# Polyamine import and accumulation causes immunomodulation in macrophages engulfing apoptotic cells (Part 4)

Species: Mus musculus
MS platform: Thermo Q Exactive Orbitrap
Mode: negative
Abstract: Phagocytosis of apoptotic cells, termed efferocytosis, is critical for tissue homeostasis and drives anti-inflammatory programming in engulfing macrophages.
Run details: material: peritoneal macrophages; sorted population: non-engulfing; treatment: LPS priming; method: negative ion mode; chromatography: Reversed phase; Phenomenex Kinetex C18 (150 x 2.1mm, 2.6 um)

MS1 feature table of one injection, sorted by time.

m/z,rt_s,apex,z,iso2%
193.036,169,1.1e4,-,-
125.009,170,9.0e3,-,-
104.011,170,1.4e4,-,-
213.078,170,9.7e3,-,-
116.924,170,2.9e4,-,-
216.853,170,1.6e4,-,-
164.009,170,1.3e4,-,-
248.973,171,2.1e4,-,-
226.109,171,1.1e4,-,-
201.052,171,1.5e4,-,-
171.041,171,1.1e4,-,-
267.111,171,1.1e4,-,-
242.079,171,9.2e3,-,-
106.051,172,1.8e4,-,-
257.115,172,1.6e4,-,-
85.028,172,1.5e4,-,-
68.994,172,1.3e4,-,-
98.043,173,1.2e4,-,-
67.000,174,1.3e4,-,-
168.077,174,1.1e4,-,-
168.040,174,1.7e4,-,-
108.046,174,3.4e4,-,-
162.049,174,1.5e4,-,-
147.055,174,1.4e4,-,-
115.075,174,1.2e4,-,-
270.111,175,1.7e4,-,-
217.072,175,1.6e4,-,-
253.095,175,1.5e4,-,-
133.022,175,1.4e4,-,-
97.027,175,1.3e4,-,-
176.065,175,1.2e4,-,-
122.046,175,1.1e4,-,-
212.093,175,5.5e4,-,-
145.059,175,1.9e4,-,-
122.023,175,1.7e4,-,-
185.065,175,1.7e4,-,-
351.220,175,6.5e4,-,-
367.261,175,3.2e4,-,-
286.215,175,2.4e4,-,-
190.061,175,1.6e4,-,-
156.065,175,1.5e4,-,-
124.039,175,1.4e4,-,-
511.472,176,1.0e5,1,-
301.238,176,8.0e4,-,-
417.340,176,1.9e4,-,-
509.361,176,1.8e4,-,-
159.041,176,1.6e4,-,-
156.019,176,1.6e4,-,-
111.038,176,1.9e4,-,-
241.120,176,1.6e4,-,-
174.049,176,1.2e4,-,-
253.103,176,1.2e4,-,-
114.029,176,1.1e4,-,-
116.923,177,3.3e4,-,-
170.071,177,1.6e4,-,-
202.109,177,1.4e4,-,-
123.901,177,1.3e4,-,-
220.083,177,1.0e4,-,-
168.040,177,1.8e4,-,-
137.071,177,1.5e4,-,-
120.027,177,1.4e4,-,-
91.002,178,1.4e4,-,-
151.069,178,1.3e4,-,-
206.075,178,1.1e4,-,-
114.008,178,4.2e4,-,-
224.093,178,2.8e4,-,-
611.543,178,2.3e4,-,-
132.032,178,1.3e4,-,-
96.027,178,1.3e4,-,-
519.390,180,1.3e4,-,-
206.067,180,2.0e4,-,-
265.147,180,1.4e4,-,-
226.092,181,1.5e4,-,-
94.924,181,1.4e4,-,-
185.070,181,1.5e4,-,-
132.922,181,1.3e4,-,-
189.052,181,1.2e4,-,-
282.110,181,2.7e4,-,-
231.099,181,2.1e4,-,-
256.095,181,2.0e4,-,-
146.010,181,1.9e4,-,-
122.046,181,1.8e4,-,-
265.095,181,1.4e4,-,-
219.088,182,1.3e4,-,-
129.044,182,1.8e4,-,-
147.042,182,1.6e4,-,-
159.938,182,1.4e4,-,-
203.068,183,2.1e4,-,-
224.068,183,1.8e4,-,-
235.073,183,1.7e4,-,-
89.994,183,1.6e4,-,-
69.016,183,1.9e4,-,-
176.065,183,1.7e4,-,-
193.036,183,1.6e4,-,-
67.000,183,1.6e4,-,-
200.021,183,1.3e4,-,-
96.044,184,1.6e4,-,-
114.029,184,1.6e4,-,-
267.111,184,1.4e4,-,-
185.065,184,2.0e4,-,-
82.003,184,1.7e4,-,-
244.083,184,1.3e4,-,-
142.025,184,2.7e4,-,-
226.092,184,1.7e4,-,-
265.095,184,1.4e4,-,-
135.944,185,2.0e4,-,-
131.060,185,1.5e4,-,-
175.098,185,1.4e4,-,-
116.924,185,3.3e4,-,-
153.040,185,1.9e4,-,-
270.111,185,1.5e4,-,-
167.056,185,1.4e4,-,-
269.248,186,2.8e4,-,-
208.062,186,1.9e4,-,-
105.027,186,1.7e4,-,-
147.006,186,2.1e4,-,-
210.041,186,1.7e4,-,-
276.100,186,1.6e4,-,-
110.998,186,1.5e4,-,-
267.100,186,1.4e4,-,-
92.010,187,3.7e4,-,-
122.046,187,1.6e4,-,-
176.009,187,1.9e4,-,-
150.041,187,1.4e4,-,-
147.043,187,1.6e4,-,-
89.995,188,1.9e4,-,-
417.322,188,2.7e4,-,-
127.000,188,2.3e4,-,-
116.932,189,3.2e4,-,-
278.116,189,2.4e4,-,-
150.049,189,1.9e4,-,-
222.078,189,1.8e4,-,-
509.361,189,1.8e4,-,-
174.886,189,1.6e4,-,-
135.062,189,1.4e4,-,-
203.056,189,3.6e4,-,-
148.025,189,2.1e4,-,-
99.007,189,1.8e4,-,-
101.023,189,1.7e4,-,-
116.924,190,2.9e4,-,-
391.315,190,2.2e4,-,-
68.995,190,2.1e4,-,-
123.901,190,1.8e4,-,-
168.040,190,1.8e4,-,-
193.036,190,1.8e4,-,-
265.148,190,1.5e4,-,-
149.022,190,1.4e4,-,-
269.248,190,7.0e4,-,-
145.059,190,1.8e4,-,-
114.935,190,1.7e4,-,-
257.115,190,1.7e4,-,-
156.006,190,1.7e4,-,-
154.027,190,1.7e4,-,-
158.022,190,1.6e4,-,-
217.084,190,2.6e4,-,-
200.020,190,1.7e4,-,-
87.044,190,1.6e4,-,-
156.065,190,1.5e4,-,-
122.030,190,1.4e4,-,-
197.082,191,1.8e4,-,-
270.110,191,1.8e4,-,-
142.024,191,2.5e4,-,-
116.931,191,2.5e4,-,-
241.120,191,1.9e4,-,-
189.052,191,1.4e4,-,-
106.048,192,1.7e4,-,-
225.052,192,1.9e4,-,-
112.022,192,1.3e4,-,-
144.043,193,6.1e4,-,-
266.116,193,4.2e4,-,-
240.100,193,3.9e4,-,-
149.034,193,3.9e4,-,-
122.023,193,1.9e4,-,-
182.949,193,1.5e4,-,-
192.052,193,1.9e4,-,-
267.111,193,1.5e4,-,-
167.056,193,1.4e4,-,-
136.033,193,1.7e4,-,-
78.021,193,1.6e4,-,-
115.075,193,1.5e4,-,-
146.010,194,1.9e4,-,-
235.073,194,1.8e4,-,-
85.028,194,1.4e4,-,-
184.062,194,1.7e5,1,-
210.078,194,6.6e4,-,-
140.024,194,5.2e4,-,-
172.025,194,4.4e4,-,-
139.014,194,4.3e4,-,-
118.023,194,4.1e4,-,-
167.035,194,3.6e4,-,-
92.013,194,3.3e4,-,-
168.999,194,3.1e4,-,-
164.009,194,3.0e4,-,-
185.009,194,1.8e4,-,-
165.019,194,1.8e4,-,-
97.027,194,1.8e4,-,-
172.014,194,1.8e4,-,-
199.037,194,1.3e4,-,-
200.057,194,7.5e4,-,-
189.088,194,2.5e4,-,-
